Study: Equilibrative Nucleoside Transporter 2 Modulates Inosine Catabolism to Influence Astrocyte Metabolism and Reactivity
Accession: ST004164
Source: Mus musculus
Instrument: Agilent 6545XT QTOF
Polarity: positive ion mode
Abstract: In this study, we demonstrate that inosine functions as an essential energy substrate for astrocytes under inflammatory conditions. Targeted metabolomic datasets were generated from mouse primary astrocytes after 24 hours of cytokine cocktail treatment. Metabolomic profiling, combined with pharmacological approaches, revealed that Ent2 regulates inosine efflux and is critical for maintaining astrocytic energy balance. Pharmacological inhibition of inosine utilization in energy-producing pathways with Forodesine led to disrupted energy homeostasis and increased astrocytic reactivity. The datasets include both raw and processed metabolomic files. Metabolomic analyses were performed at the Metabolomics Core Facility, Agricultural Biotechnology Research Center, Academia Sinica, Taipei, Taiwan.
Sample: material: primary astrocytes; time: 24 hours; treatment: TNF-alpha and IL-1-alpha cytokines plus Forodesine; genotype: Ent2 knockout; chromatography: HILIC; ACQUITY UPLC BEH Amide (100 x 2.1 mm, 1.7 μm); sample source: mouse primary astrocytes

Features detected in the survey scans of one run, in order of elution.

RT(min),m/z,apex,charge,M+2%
2.55,99.099,4.0e2,-,-
2.56,374.023,1.4e3,-,-
2.56,305.025,1.2e3,-,-
2.56,394.121,9.7e2,-,-
2.56,116.016,8.6e2,-,-
2.56,198.197,7.0e2,-,-
2.56,147.169,6.6e2,-,-
2.56,134.118,4.2e2,-,-
2.56,124.025,3.0e2,-,-
2.57,59.060,1.3e3,-,-
2.57,358.049,1.0e3,-,-
2.57,451.168,4.2e2,-,-
2.57,170.989,3.7e2,-,-
2.58,117.110,3.3e2,-,-
2.59,95.060,1.3e3,-,-
2.59,121.040,9.1e2,-,-
2.59,201.088,6.7e2,-,-
2.59,303.185,6.2e2,-,-
2.59,283.069,1.4e3,-,-
2.59,277.062,9.1e2,-,-
2.59,96.069,6.6e2,-,-
2.59,299.043,5.7e2,-,-
2.59,87.044,3.1e2,-,-
2.60,100.076,7.6e2,-,-
2.60,219.043,6.4e2,-,-
2.60,100.040,4.0e2,-,-
2.60,195.122,3.6e2,-,-
2.60,146.118,3.6e2,-,-
2.62,152.978,3.8e2,-,-
2.62,160.096,3.8e2,-,-
2.63,102.055,1.0e3,-,-
2.63,143.118,7.5e2,-,-
2.63,233.014,5.4e2,-,-
2.64,197.176,9.5e2,-,-
2.64,130.086,7.2e2,-,-
2.64,156.138,7.1e2,-,-
2.64,142.122,4.8e2,-,-
2.64,237.194,3.9e2,-,-
2.64,173.036,2.9e2,-,-
2.64,342.195,8.3e2,-,-
2.64,133.032,6.1e2,-,-
2.64,104.053,4.8e2,-,-
2.64,112.076,3.4e2,-,-
2.64,169.133,2.7e2,-,-
2.65,178.086,1.3e3,-,-
2.65,95.086,7.8e2,-,-
2.65,152.057,5.2e2,-,-
2.65,98.060,3.1e2,-,-
2.65,244.077,3.0e2,-,-
2.66,152.070,6.2e2,-,-
2.66,99.055,4.8e2,-,-
2.66,98.072,4.4e2,-,-
2.66,74.060,3.3e2,-,-
2.67,116.016,9.3e2,-,-
2.67,127.075,4.5e2,-,-
2.67,251.982,4.1e2,-,-
2.67,427.377,4.0e2,-,-
2.67,123.117,3.9e2,-,-
2.68,218.113,6.3e2,-,-
2.68,393.286,3.9e2,-,-
2.68,157.086,3.3e2,-,-
2.69,201.102,9.8e2,-,-
2.69,130.159,9.5e2,-,-
2.69,109.064,5.6e2,-,-
2.69,153.091,4.6e2,-,-
2.69,85.065,4.5e2,-,-
2.69,73.084,8.0e2,-,-
2.69,140.069,6.9e2,-,-
2.69,81.045,6.9e2,-,-
2.69,111.044,5.1e2,-,-
2.70,123.055,1.0e3,-,-
2.70,88.087,8.5e2,-,-
2.70,223.977,7.7e2,-,-
2.70,195.122,3.9e2,-,-
2.71,194.117,9.0e2,-,-
2.71,109.101,4.9e2,-,-
2.71,155.070,4.3e2,-,-
2.71,141.091,3.9e2,-,-
2.71,195.138,3.6e2,-,-
2.72,242.133,4.8e2,-,-
2.72,107.086,4.0e2,-,-
2.72,110.060,3.9e2,-,-
2.72,125.060,3.1e2,-,-
2.72,82.914,3.0e2,-,-
2.72,204.044,2.5e2,-,-
2.73,130.097,6.0e2,-,-
2.73,169.086,5.6e2,-,-
2.73,337.142,4.2e2,-,-
2.73,83.085,3.7e2,-,-
2.74,398.032,1.6e3,-,-
2.74,626.078,5.9e2,-,-
2.74,111.080,5.9e2,-,-
2.74,137.097,5.4e2,-,-
2.74,670.042,5.4e2,-,-
2.74,128.071,5.1e2,-,-
2.74,648.060,4.6e2,-,-
2.74,183.102,4.4e2,-,-
2.74,539.020,3.7e2,-,-
2.74,419.243,3.6e2,-,-
2.74,277.062,3.5e2,-,-
2.74,154.087,3.3e2,-,-
2.74,414.002,2.8e2,-,-
2.74,104.071,1.4e3,-,-
2.74,501.064,1.0e3,-,-
2.74,163.977,1.0e3,-,-
2.74,91.054,8.1e2,-,-
2.74,376.050,5.5e2,-,-
2.74,95.049,5.3e2,-,-
2.74,105.954,4.4e2,-,-
2.74,181.124,3.7e2,-,-
2.74,112.077,3.5e2,-,-
2.75,123.044,1.2e3,-,-
2.75,795.057,7.9e2,-,-
2.75,122.096,4.6e2,-,-
2.75,214.190,4.6e2,-,-
2.75,253.033,2.5e2,-,-
2.76,545.028,6.5e2,-,-
2.76,147.044,4.6e2,-,-
2.77,110.071,8.1e2,-,-
2.77,127.025,7.6e2,-,-
2.77,119.049,6.3e2,-,-
2.77,147.077,4.4e2,-,-
2.77,189.087,4.0e2,-,-
2.77,150.000,2.9e2,-,-
2.78,222.196,1.2e3,-,-
2.78,266.233,1.1e3,-,-
2.78,153.138,9.9e2,-,-
2.78,94.023,9.8e2,-,-
2.78,189.134,7.2e2,-,-
2.78,222.113,7.1e2,-,-
2.78,166.134,5.4e2,-,-
2.78,435.987,5.0e2,-,-
2.78,342.237,4.8e2,-,-
2.78,174.160,4.2e2,-,-
2.78,166.060,3.8e2,-,-
2.78,817.038,3.6e2,-,-
2.79,160.108,6.6e2,-,-
2.79,108.081,5.1e2,-,-
2.79,137.079,4.1e2,-,-
2.79,567.010,3.0e2,-,-
2.79,142.086,3.2e2,-,-
2.80,155.117,1.4e3,-,-
2.80,172.145,8.9e2,-,-
2.80,110.096,8.6e2,-,-
2.80,441.996,6.0e2,-,-
2.80,85.910,5.7e2,-,-
2.80,208.180,5.3e2,-,-
2.80,124.076,5.3e2,-,-
2.80,276.101,5.0e2,-,-
2.80,81.913,3.7e2,-,-
2.80,143.154,3.2e2,-,-
2.81,227.186,1.2e3,-,-
2.81,420.014,1.2e3,-,-
2.81,103.955,8.8e2,-,-
2.81,55.054,7.2e2,-,-
2.81,140.120,3.5e2,-,-
2.82,201.160,8.2e2,-,-
2.82,94.065,6.1e2,-,-
2.82,359.124,5.0e2,-,-
2.82,479.952,3.6e2,-,-
2.83,180.102,3.9e2,-,-
2.84,145.050,1.2e3,-,-
2.84,316.982,1.0e3,-,-
2.84,295.000,7.5e2,-,-
2.88,149.117,8.4e2,-,-
2.92,138.055,1.1e3,-,-
2.92,332.956,6.1e2,-,-
2.93,182.082,1.1e3,-,-
2.93,93.012,1.4e3,-,-
2.93,165.054,1.1e3,-,-
2.93,123.044,7.6e2,-,-
2.93,226.091,7.2e2,-,-
2.93,91.054,5.4e2,-,-
2.93,143.019,4.8e2,-,-
2.94,463.978,4.5e2,-,-
2.95,144.102,1.4e3,-,-
2.95,122.081,1.0e3,-,-
2.95,189.018,5.0e2,-,-
2.95,223.977,4.0e2,-,-
2.95,124.085,2.5e2,-,-
2.96,104.082,1.3e3,-,-
2.96,200.095,1.1e3,-,-
2.96,138.066,6.8e2,-,-
2.96,441.995,5.4e2,-,-
2.96,201.101,4.0e2,-,-
2.96,152.070,3.4e2,-,-
2.97,227.187,1.3e3,-,-
2.97,55.054,6.3e2,-,-
2.97,288.984,5.7e2,-,-
2.97,99.044,4.7e2,-,-
2.97,435.985,4.7e2,-,-
2.97,100.076,4.5e2,-,-
2.97,101.008,4.3e2,-,-
2.98,104.071,1.1e3,-,-
2.98,262.122,5.0e2,-,-
2.98,114.066,4.7e2,-,-
2.98,567.008,3.2e2,-,-
2.98,692.023,3.1e2,-,-
2.98,82.914,2.7e2,-,-
2.98,113.060,4.2e2,-,-
2.98,310.966,4.2e2,-,-
2.98,167.107,4.0e2,-,-
2.98,130.086,3.3e2,-,-
2.98,335.106,3.2e2,-,-
2.98,375.098,2.9e2,-,-
2.98,128.070,2.6e2,-,-
2.98,127.074,2.4e2,-,-
2.99,204.226,1.4e3,-,-
2.99,420.014,1.0e3,-,-
2.99,172.181,7.7e2,-,-
2.99,361.189,5.9e2,-,-
2.99,359.123,5.8e2,-,-
2.99,817.037,3.8e2,-,-
2.99,149.024,3.3e2,-,-
2.99,169.086,2.8e2,-,-
2.99,153.091,2.7e2,-,-
3.00,545.027,6.2e2,-,-
3.00,106.087,5.2e2,-,-
3.00,121.102,3.7e2,-,-
3.00,213.207,3.6e2,-,-
3.00,115.076,3.5e2,-,-
3.00,160.108,3.1e2,-,-
3.01,102.091,7.2e2,-,-
3.01,168.043,3.9e2,-,-
3.02,120.102,1.5e3,-,-
3.02,795.056,9.9e2,-,-
3.02,670.042,6.5e2,-,-
3.02,413.999,5.7e2,-,-
3.02,297.160,4.2e2,-,-
3.02,111.055,3.4e2,-,-
3.03,131.118,1.3e3,-,-
3.03,163.975,1.2e3,-,-
3.03,271.158,5.9e2,-,-
3.03,585.553,3.5e2,-,-
3.03,400.026,3.1e2,-,-
3.03,162.113,2.3e2,-,-
3.03,83.911,1.3e3,-,-
3.03,648.060,8.9e2,-,-
3.03,539.019,5.3e2,-,-
3.04,876.107,1.1e3,-,-
3.04,751.094,1.1e3,-,-
3.04,273.016,8.5e2,-,-
3.04,1143.160,6.1e2,-,-
3.04,1148.118,4.4e2,-,-
3.04,898.087,4.2e2,1,-
3.04,150.000,3.5e2,-,-
3.04,115.094,3.2e2,-,-
3.05,1023.103,6.5e2,1,-
3.05,1018.147,3.6e2,-,-
3.05,96.996,3.5e2,-,-
3.06,525.043,6.3e2,-,-
3.08,248.149,9.7e2,-,-
3.08,435.985,4.6e2,-,-
3.08,82.914,4.0e2,-,-
3.08,420.013,9.8e2,-,-
3.08,186.160,7.5e2,-,-
3.08,294.999,5.2e2,-,-
3.08,441.996,4.8e2,-,-
3.09,112.076,1.5e3,-,-
3.09,123.055,1.4e3,-,-
3.09,260.069,1.2e3,-,-
3.09,59.061,1.2e3,-,-
3.09,463.977,6.0e2,-,-
3.09,85.910,5.2e2,-,-
3.09,332.956,5.0e2,-,-
3.10,185.960,1.3e3,-,-
3.10,316.981,8.7e2,-,-
3.10,129.102,5.8e2,-,-
3.10,78.034,3.6e2,-,-
3.10,81.913,3.4e2,-,-
3.11,92.050,1.4e3,-,-
3.11,95.061,6.0e2,-,-
3.11,304.168,5.3e2,-,-
3.11,111.055,4.5e2,-,-
3.11,182.082,3.4e2,-,-
3.11,328.223,3.3e2,-,-
3.12,90.091,1.2e3,-,-
3.12,142.142,6.4e2,-,-
3.12,202.180,5.9e2,-,-
3.12,79.042,3.3e2,-,-
3.13,198.197,1.4e3,-,-
3.13,121.102,4.1e2,-,-
3.13,84.996,3.5e2,-,-
3.13,184.181,2.9e2,-,-
3.13,148.097,4.5e2,-,-
3.13,427.377,2.8e2,-,-
3.14,98.060,9.1e2,-,-
3.14,110.071,8.8e2,-,-
3.14,157.170,6.5e2,-,-
3.14,101.008,5.4e2,-,-
3.14,109.101,4.1e2,-,-
3.14,156.120,3.8e2,-,-
3.15,241.154,1.4e3,-,-
3.15,113.115,9.8e2,-,-
3.15,101.060,5.5e2,-,-
3.15,93.057,5.0e2,-,-
3.15,128.070,4.9e2,-,-
3.15,149.024,3.6e2,-,-
3.15,90.935,3.2e2,-,-
3.15,186.197,2.6e2,-,-
3.16,100.076,5.8e2,-,-
3.16,167.107,5.8e2,-,-
3.16,105.954,5.5e2,-,-
3.16,198.087,5.3e2,-,-
3.16,143.019,4.6e2,-,-
3.16,156.077,3.8e2,-,-
3.16,165.054,2.5e2,-,-
3.17,73.085,1.3e3,-,-
3.17,103.955,1.1e3,-,-
3.17,158.997,4.4e2,-,-
3.17,153.138,4.3e2,-,-
3.17,153.091,4.1e2,-,-
3.17,169.086,4.1e2,-,-
3.18,110.097,1.3e3,-,-
3.18,109.076,8.1e2,-,-
3.18,113.071,7.4e2,-,-
3.18,112.088,5.2e2,-,-
3.18,128.126,4.9e2,-,-
3.18,114.066,4.7e2,-,-
3.18,129.066,3.9e2,-,-
3.18,125.026,3.4e2,-,-
3.18,95.086,6.1e2,-,-
3.18,99.100,5.7e2,-,-
3.18,189.087,4.5e2,-,-
3.18,101.071,3.9e2,-,-
3.18,195.122,3.8e2,-,-
3.19,83.060,1.2e3,-,-
3.19,160.042,8.4e2,-,-
3.19,147.077,7.3e2,-,-
3.19,246.138,3.6e2,-,-
3.19,127.075,3.6e2,-,-
3.19,174.088,3.2e2,-,-
3.20,97.065,9.5e2,-,-
3.20,103.086,8.7e2,-,-
3.20,96.081,6.6e2,-,-
3.20,139.051,5.7e2,-,-
3.20,81.070,5.5e2,-,-
3.20,152.071,4.3e2,-,-
3.20,125.071,4.2e2,-,-
3.20,91.054,3.9e2,-,-
3.20,399.347,3.5e2,-,-
3.20,199.196,2.7e2,-,-
3.21,187.108,1.1e3,-,-
3.21,82.065,9.6e2,-,-
3.21,222.113,6.4e2,-,-
3.21,99.044,5.6e2,-,-
3.21,115.076,5.0e2,-,-
3.21,122.097,4.2e2,-,-
3.21,56.050,4.0e2,-,-
3.21,234.917,3.6e2,-,-
3.21,104.993,3.2e2,-,-
3.21,251.982,2.7e2,-,-
3.22,97.076,1.6e3,-,-
3.22,123.081,8.9e2,-,-
3.22,236.149,6.6e2,-,-
3.22,93.070,6.2e2,-,-
3.22,223.977,6.0e2,-,-
3.22,130.159,5.9e2,-,-
3.22,77.038,5.6e2,-,-
3.22,261.174,5.3e2,-,-
3.22,111.080,4.8e2,-,-
3.22,320.163,4.2e2,-,-
3.22,262.981,3.5e2,-,-
3.22,183.102,3.3e2,-,-
3.22,195.106,2.8e2,-,-
3.23,125.107,1.3e3,-,-
3.23,246.109,1.3e3,-,-
3.23,194.117,1.2e3,-,-
3.23,268.091,9.5e2,-,-
3.23,201.102,5.6e2,-,-
3.23,82.914,3.2e2,-,-
3.24,169.097,1.1e3,-,-
3.24,75.092,1.0e3,-,-
3.24,100.040,9.2e2,-,-
3.24,229.082,4.5e2,-,-
3.24,484.159,4.1e2,-,-
3.24,79.054,3.9e2,-,-
3.25,200.139,5.5e2,-,-
3.25,229.155,5.4e2,-,-
3.25,143.154,4.9e2,-,-
3.25,291.254,3.1e2,-,-
3.26,298.813,1.2e3,-,-
3.26,284.064,1.1e3,-,-
3.26,213.208,4.4e2,-,-
3.26,162.900,3.9e2,-,-
3.26,156.149,2.8e2,-,-
3.28,316.785,1.3e3,-,-
3.28,372.751,9.7e2,-,-
3.28,414.762,9.8e2,-,-
3.28,375.098,5.4e2,-,-
3.29,180.872,9.3e2,-,-
3.29,191.983,9.1e2,-,-
3.29,332.816,5.8e2,-,-
3.30,706.694,1.4e3,1,68
3.30,528.769,1.0e3,-,-
3.30,624.748,1.0e3,-,-
3.30,610.715,8.6e2,-,-
3.30,316.920,8.3e2,-,-
3.30,626.747,6.0e2,-,-
3.30,388.860,4.4e2,-,-
